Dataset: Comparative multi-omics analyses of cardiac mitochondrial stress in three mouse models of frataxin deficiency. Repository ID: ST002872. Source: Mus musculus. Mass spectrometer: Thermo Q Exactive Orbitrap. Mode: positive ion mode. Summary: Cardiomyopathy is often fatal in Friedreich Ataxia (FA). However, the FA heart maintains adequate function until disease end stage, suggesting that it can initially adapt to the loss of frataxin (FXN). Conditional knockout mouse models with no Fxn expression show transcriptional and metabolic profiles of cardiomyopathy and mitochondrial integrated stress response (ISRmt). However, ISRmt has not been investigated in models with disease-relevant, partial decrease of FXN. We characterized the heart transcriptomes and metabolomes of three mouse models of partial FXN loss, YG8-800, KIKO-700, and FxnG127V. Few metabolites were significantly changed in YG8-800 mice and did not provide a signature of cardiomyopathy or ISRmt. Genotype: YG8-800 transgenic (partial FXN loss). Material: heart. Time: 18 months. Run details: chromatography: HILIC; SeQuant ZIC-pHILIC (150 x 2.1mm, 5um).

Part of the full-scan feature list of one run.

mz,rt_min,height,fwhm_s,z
310.200,2.87,3.2e4,5,-
264.232,2.87,2.9e4,13,-
174.112,2.87,2.7e4,8,-
300.201,2.87,2.7e4,5,-
300.217,2.87,2.5e4,8,-
132.065,2.87,2.3e4,23,-
171.138,2.87,2.2e4,201,-
155.118,2.89,2.2e5,9,-
237.105,2.89,1.1e5,8,-
120.056,2.89,5.8e4,246,-
342.238,2.89,5.2e4,7,-
187.108,2.89,4.4e4,7,-
190.144,2.89,3.9e4,5,-
403.171,2.89,3.3e4,5,-
231.124,2.89,3.1e4,9,-
265.154,2.89,2.8e4,5,-
356.243,2.89,2.8e4,5,-
112.039,2.89,2.5e4,108,-
298.186,2.89,2.5e4,13,-
274.164,2.91,1.5e5,5,-
127.086,2.91,1.5e5,11,-
330.227,2.91,1.2e5,8,-
239.139,2.91,9.3e4,9,-
274.201,2.91,7.3e4,7,-
131.118,2.91,6.3e4,24,-
248.163,2.91,5.8e4,8,-
132.077,2.91,4.7e4,7,-
490.285,2.91,4.6e4,7,-
206.139,2.91,3.9e4,8,-
284.185,2.91,3.8e4,9,-
274.183,2.91,3.6e4,7,-
323.225,2.91,3.1e4,5,-
230.175,2.94,8.1e4,8,-
212.164,2.94,6.1e4,7,-
168.946,2.94,3.5e4,19,-
252.157,2.94,3.2e4,11,-
158.190,2.94,3.2e4,44,-
125.071,2.96,4.1e5,64,1
128.953,2.96,3.4e5,50,-
101.071,2.96,2.3e5,81,-
144.927,2.96,5.4e4,49,-
217.107,2.96,3.2e4,40,-
231.170,2.98,3.5e4,16,-
89.071,2.98,3.1e4,217,-
165.113,3.01,1.2e5,74,-
446.259,3.07,2.4e4,17,-
345.103,3.12,5.1e4,28,1
208.154,3.14,5.3e4,39,-
218.970,3.18,4.0e4,12,-
199.990,3.21,2.3e4,13,-
79.021,3.25,1.8e5,17,-
97.076,3.27,1.7e5,21,1
120.066,3.27,4.8e4,20,-
156.113,3.27,2.9e4,27,-
74.096,3.29,2.1e5,160,-
117.066,3.29,2.3e4,95,-
123.050,3.32,1.4e5,8,-
80.049,3.32,5.0e4,242,-
123.049,3.32,4.5e4,9,-
296.099,3.32,2.9e4,33,-
159.113,3.32,2.6e4,33,-
211.119,3.34,5.7e4,29,-
123.061,3.34,5.3e4,16,-
146.060,3.34,2.4e4,33,-
123.046,3.34,2.3e4,12,-
104.070,3.36,2.6e5,52,-
161.092,3.36,1.1e5,21,-
246.187,3.36,3.4e4,19,-
119.060,3.38,6.4e4,16,-
164.082,3.38,6.3e4,13,-
393.297,3.38,4.9e4,153,-
124.052,3.40,1.5e5,16,-
97.040,3.43,1.6e5,371,-
247.902,3.43,4.5e4,13,-
249.899,3.43,4.5e4,12,-
206.875,3.43,3.8e4,15,-
208.872,3.43,3.6e4,13,-
79.041,3.43,2.9e4,15,-
218.175,3.45,4.9e4,31,-
157.097,3.45,2.4e4,79,-
170.092,3.47,1.2e5,24,-
144.065,3.47,5.2e4,29,-
131.081,3.47,3.3e4,101,-
177.066,3.52,5.5e4,20,-
175.048,3.54,9.6e4,16,-
154.050,3.54,6.5e4,20,-
133.076,3.56,4.5e4,18,-
402.233,3.56,2.5e4,49,-
126.128,3.61,1.6e5,18,1
141.102,3.63,5.8e4,42,-
167.093,3.65,2.8e5,20,1
150.058,3.65,8.8e4,19,1
154.086,3.65,4.8e4,19,-
186.995,3.65,4.4e4,211,-
154.097,3.72,3.5e4,22,-
185.954,3.72,2.8e4,10,-
304.211,3.76,4.7e4,57,-
148.097,3.79,2.5e5,15,1
86.024,3.79,3.1e4,155,-
130.086,3.81,1.7e5,19,1
281.971,3.83,3.4e4,155,-
208.064,3.86,3.6e4,19,-
123.079,3.88,6.4e4,194,-
222.185,3.90,1.5e5,34,1
193.108,3.90,8.5e4,20,1
100.039,3.90,5.0e4,208,-
250.093,3.95,3.8e5,20,1
258.170,4.01,6.8e4,57,1
266.211,4.01,3.9e4,33,-
118.123,4.01,2.5e4,22,-
123.941,4.04,3.7e4,159,-
140.082,4.04,3.5e4,22,-
148.993,4.06,8.3e4,168,-
358.207,4.17,3.5e4,42,-
208.169,4.26,2.4e5,26,1
174.149,4.26,5.9e4,24,-
206.054,4.26,2.5e4,43,-
192.944,4.31,4.2e4,106,-
208.118,4.40,4.6e4,18,-
252.195,4.40,2.8e4,41,-
233.915,4.49,1.4e5,8,1
152.948,4.49,5.5e4,11,-
162.009,4.49,3.9e4,11,-
324.845,4.49,3.5e4,8,-
250.941,4.49,3.1e4,8,-
252.939,4.49,2.9e4,8,-
322.847,4.49,2.7e4,7,-
237.911,4.49,2.6e4,8,-
103.955,4.49,2.5e4,9,-
154.946,4.49,2.5e4,11,-
168.065,4.51,9.8e4,14,1
150.055,4.51,3.9e4,18,-
145.097,4.53,2.7e4,20,-
504.218,4.53,2.5e4,19,-
142.086,4.56,4.2e4,24,-
167.079,4.56,3.2e4,15,-
328.211,4.58,3.1e4,27,-
280.154,4.58,2.5e4,38,-
234.040,4.62,2.7e4,16,-
212.059,4.65,1.6e5,18,1
152.038,4.71,2.7e4,19,-
199.144,4.71,2.7e4,22,-
267.172,4.81,6.0e4,238,-
194.154,4.81,2.8e4,27,-
244.154,4.83,1.4e5,30,-
266.138,4.87,9.3e4,29,1
279.081,4.90,4.3e4,22,-
165.925,4.90,3.9e4,163,-
273.073,4.90,3.1e4,19,-
111.092,4.92,4.8e4,96,-
238.180,4.94,9.3e4,54,1
314.181,4.94,6.2e4,24,1
172.094,4.94,4.6e4,5,-
173.081,4.96,2.1e5,22,1
144.138,4.96,7.6e4,11,-
237.105,4.96,4.9e4,20,-
155.070,4.96,4.5e4,23,-
208.100,4.96,3.1e4,14,-
172.133,4.96,2.9e4,24,-
240.102,4.99,1.7e5,19,1
140.143,4.99,2.3e4,16,-
319.136,5.03,3.0e4,26,-
220.136,5.08,4.5e4,20,-
203.139,5.08,2.4e4,17,-
107.967,5.10,1.5e5,191,-
230.085,5.10,5.4e4,16,-
145.133,5.10,3.1e4,22,-
210.112,5.14,2.7e4,51,-
248.169,5.17,1.2e5,199,-
190.107,5.17,5.5e4,21,-
248.163,5.17,2.7e4,142,-
182.190,5.17,2.3e4,129,-
208.118,5.23,1.3e5,15,1
254.136,5.23,9.6e4,18,-
104.070,5.26,2.5e5,112,-
233.152,5.26,5.2e4,20,-
144.102,5.26,3.8e4,32,-
164.107,5.26,3.1e4,18,-
180.105,5.28,3.6e4,51,-
85.028,5.28,3.4e4,17,-
72.081,5.28,3.2e4,206,-
222.149,5.28,3.0e4,20,-
232.145,5.30,6.0e4,21,-
216.159,5.30,3.3e4,18,-
279.093,5.30,2.7e4,218,-
268.132,5.30,2.3e4,10,-
165.051,5.32,3.7e5,149,-
117.139,5.32,6.2e4,16,-
268.123,5.32,5.7e4,16,-
229.155,5.32,5.6e4,30,-
294.100,5.32,4.4e4,16,-
218.186,5.32,2.9e4,13,-
269.101,5.36,3.1e5,17,-
290.086,5.36,6.8e4,13,-
80.948,5.36,6.1e4,251,-
372.076,5.36,6.1e4,17,-
316.175,5.36,5.4e4,16,1
460.218,5.36,3.9e4,17,-
286.104,5.36,2.8e4,10,-
350.094,5.38,7.3e4,17,1
